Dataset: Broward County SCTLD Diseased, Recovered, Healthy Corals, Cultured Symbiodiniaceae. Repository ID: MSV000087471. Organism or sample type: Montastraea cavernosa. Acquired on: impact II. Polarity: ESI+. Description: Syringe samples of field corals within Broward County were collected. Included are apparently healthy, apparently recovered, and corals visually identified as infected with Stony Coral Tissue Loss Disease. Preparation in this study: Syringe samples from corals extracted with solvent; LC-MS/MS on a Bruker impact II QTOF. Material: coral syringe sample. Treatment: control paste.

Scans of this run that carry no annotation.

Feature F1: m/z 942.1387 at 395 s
peak_mz:
942.1398 86.0955
Relative:
100 26

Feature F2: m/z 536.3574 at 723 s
peak_mz:
104.1066 536.3571 132.1016 178.1072 86.0959
Relative:
100 41 23 6 4

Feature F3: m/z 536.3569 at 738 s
peak_mz:
104.1065 536.3577 132.1015 86.0959 73.0275
Relative:
100 59 20 3 3

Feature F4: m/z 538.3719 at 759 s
peak_mz:
104.1064 538.3731 132.1017 178.1070 86.0958
Relative:
100 62 23 7 5

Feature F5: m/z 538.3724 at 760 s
peak_mz:
104.1064 538.3726 132.1014 178.1068 86.0960
Relative:
100 64 24 6 3

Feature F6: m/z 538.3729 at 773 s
peak_mz:
104.1065 538.3736 132.1017 86.0959
Relative:
100 62 20 3

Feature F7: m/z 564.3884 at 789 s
peak_mz:
104.1063 564.3882 132.1015 562.3716 86.0956
Relative:
100 54 22 4 3

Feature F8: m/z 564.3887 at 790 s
peak_mz:
104.1066 564.3890 132.1017 86.0960 562.3737
Relative:
100 60 21 4 2

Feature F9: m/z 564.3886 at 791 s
peak_mz:
104.1065 564.3892 132.1016 86.0957 562.3760
Relative:
100 58 23 3 2

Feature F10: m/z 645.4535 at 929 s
peak_mz:
104.1064 132.1015 86.0960
Relative:
100 24 3

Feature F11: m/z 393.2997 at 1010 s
peak_mz:
393.3005 375.2898 291.2321 95.0846
Relative:
100 32 18 4
